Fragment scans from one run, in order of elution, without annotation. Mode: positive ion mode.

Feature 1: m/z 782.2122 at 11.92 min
<peaks>
- 216.9233; 40
- 226.9499; 82
- 313.2016; 37
- 371.2435; 50
- 380.2430; 45
- 409.2589; 87
- 447.2910; 51
- 467.2957; 45
- 496.3292; 92
- 496.8219; 48
- 554.3884; 57
- 554.8517; 34
- 686.7984; 66
- 706.1378; 81
- 706.4691; 49
- 706.8073; 73
- 707.1307; 37
- 764.1745; 39
- 778.4669; 44
- 778.5245; 44
- 779.8345; 33
- 782.2069; 100
</peaks>

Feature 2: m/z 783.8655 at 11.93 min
<peaks>
- 438.2802; 1
- 706.4722; 1
- 783.8650; 100
</peaks>

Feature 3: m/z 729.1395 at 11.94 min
<peaks>
- 158.9654; 2
- 216.9238; 2
- 226.9515; 3
- 685.4324; 4
- 686.7964; 4
- 687.1241; 3
- 687.4640; 4
- 705.4703; 4
- 705.8109; 7
- 706.1424; 93
- 706.4758; 100
- 706.7457; 2
- 706.8108; 73
- 707.1443; 40
- 707.4784; 11
- 707.8102; 5
- 725.4796; 2
- 725.8214; 3
- 726.4943; 3
</peaks>

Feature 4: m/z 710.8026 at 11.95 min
<peaks>
- 365.1372; 4
- 686.7956; 13
- 687.1297; 17
- 687.4623; 11
- 687.7942; 3
- 706.4753; 6
- 706.8101; 20
- 707.1461; 100
- 707.4810; 69
- 707.8127; 30
- 708.1517; 10
- 708.4832; 4
- 710.8027; 16
</peaks>

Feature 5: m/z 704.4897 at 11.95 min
<peaks>
- 226.9523; 46
- 351.2234; 19
- 365.1350; 59
- 380.2425; 21
- 409.2676; 25
- 438.7866; 19
- 447.2935; 27
- 467.3069; 22
- 525.3391; 28
- 621.4275; 22
- 679.4531; 20
- 686.7988; 63
- 687.1325; 100
- 687.4670; 32
- 687.7930; 24
</peaks>

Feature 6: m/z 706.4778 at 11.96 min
<peaks>
- 365.1353; 1
- 686.7985; 1
- 687.1342; 1
- 687.4647; 1
- 706.4780; 100
</peaks>

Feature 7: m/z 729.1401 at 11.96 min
<peaks>
- 129.9893; 2
- 226.9524; 3
- 685.4308; 2
- 687.1317; 3
- 705.4719; 4
- 705.8061; 5
- 706.1434; 93
- 706.4764; 100
- 706.8120; 73
- 707.1455; 32
- 707.4829; 14
- 707.8113; 6
- 725.4832; 2
- 725.8203; 4
- 726.1528; 2
</peaks>

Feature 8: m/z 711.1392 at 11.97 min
<peaks>
- 129.9902; 3
- 200.9503; 2
- 216.9250; 4
- 226.9562; 3
- 365.1330; 2
- 366.1356; 3
- 367.1396; 3
- 686.7969; 19
- 687.1317; 27
- 687.4622; 12
- 687.7927; 4
- 688.1257; 3
- 706.1481; 2
- 706.4714; 5
- 706.8115; 14
- 707.1472; 24
- 707.4790; 100
- 707.8155; 64
- 708.1510; 22
- 708.4758; 6
- 709.1669; 4
- 711.1370; 38
</peaks>

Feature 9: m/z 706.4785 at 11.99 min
<peaks>
- 705.4753; 2
- 705.8058; 2
- 706.1439; 87
- 706.4783; 100
- 706.8134; 65
</peaks>

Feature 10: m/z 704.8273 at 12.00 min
<peaks>
- 117.0928; 62
- 216.9218; 64
- 226.9510; 97
- 365.1367; 100
- 389.2479; 57
- 408.2604; 42
- 409.2625; 85
- 438.2851; 95
- 438.7916; 53
- 447.2938; 76
- 467.3033; 78
- 496.3262; 44
- 496.8303; 41
- 525.3494; 68
- 679.4561; 84
- 686.7950; 78
- 687.1337; 98
- 701.1946; 45
</peaks>

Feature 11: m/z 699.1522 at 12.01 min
<peaks>
- 117.0911; 34
- 313.1975; 31
- 351.2255; 41
- 371.2407; 27
- 380.2464; 45
- 389.2507; 51
- 409.2656; 100
- 409.7646; 37
- 438.2885; 91
- 438.7908; 38
- 447.2941; 59
- 467.3056; 78
- 467.8102; 51
- 487.3238; 25
- 496.3289; 61
- 496.8298; 49
- 505.3307; 26
- 525.3490; 49
- 525.8505; 28
- 554.3715; 30
- 554.8688; 28
- 583.8892; 24
</peaks>

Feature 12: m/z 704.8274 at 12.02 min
<peaks>
- 226.9547; 69
- 365.1332; 100
- 380.2441; 46
- 389.2488; 47
- 409.2653; 50
- 438.2859; 70
- 467.3164; 46
- 496.3239; 49
- 525.3499; 87
- 554.3727; 39
- 563.3804; 47
- 679.4486; 63
- 686.7999; 39
- 687.1295; 94
- 687.4774; 36
- 701.5504; 36
</peaks>

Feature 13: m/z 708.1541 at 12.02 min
<peaks>
- 706.1445; 85
- 706.4789; 100
</peaks>

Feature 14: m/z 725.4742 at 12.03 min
<peaks>
- 705.4727; 3
- 706.1463; 100
- 706.4784; 98
- 706.7333; 2
- 706.8128; 59
- 707.1478; 31
- 707.4837; 9
- 707.8123; 3
</peaks>

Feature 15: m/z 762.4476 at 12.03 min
<peaks>
- 158.9657; 6
- 184.8901; 3
- 216.9222; 3
- 218.9251; 3
- 226.9523; 5
- 706.1469; 92
- 706.2379; 3
- 706.4789; 100
- 706.8140; 69
- 707.0164; 3
- 707.1466; 34
- 707.2546; 4
- 707.4810; 13
- 707.7804; 3
- 707.8290; 4
- 759.5059; 3
- 760.4940; 4
</peaks>

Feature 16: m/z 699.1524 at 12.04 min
<peaks>
- 117.0916; 40
- 175.1351; 30
- 313.1987; 41
- 342.2216; 28
- 351.2248; 32
- 380.2438; 75
- 380.7461; 34
- 389.2504; 55
- 409.2668; 79
- 409.7688; 33
- 438.2869; 92
- 438.7886; 57
- 447.2919; 66
- 467.3073; 100
- 467.8092; 65
- 496.3273; 76
- 496.8286; 51
- 505.3336; 32
- 525.3500; 56
- 525.8521; 44
- 554.3693; 35
- 554.8737; 28
</peaks>

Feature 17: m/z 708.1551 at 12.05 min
<peaks>
- 706.1453; 82
- 706.4797; 100
</peaks>

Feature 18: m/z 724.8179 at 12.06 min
<peaks>
- 129.9866; 2
- 216.9240; 2
- 226.9532; 3
- 706.1449; 81
- 706.4794; 100
- 706.8131; 70
- 707.1446; 25
- 707.4821; 8
- 707.8204; 3
- 724.8210; 28
</peaks>

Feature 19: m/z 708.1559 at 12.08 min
<peaks>
- 706.1454; 81
- 706.4803; 100
</peaks>

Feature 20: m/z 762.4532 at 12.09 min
<peaks>
- 200.9517; 4
- 216.9238; 12
- 218.9212; 8
- 226.9522; 10
- 288.8307; 4
- 706.1457; 78
- 706.4806; 100
- 706.8149; 66
- 707.0986; 7
- 707.1528; 45
- 707.4849; 15
- 707.8290; 6
</peaks>

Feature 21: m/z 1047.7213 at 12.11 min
<peaks>
- 158.9652; 5
- 216.9249; 4
- 226.9516; 9
- 1047.7216; 100
</peaks>

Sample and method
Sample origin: Homo sapiens
MS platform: maXis
Treatment: before probiotic supplement
Clinical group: pregnant
Material: rectal swab
Method: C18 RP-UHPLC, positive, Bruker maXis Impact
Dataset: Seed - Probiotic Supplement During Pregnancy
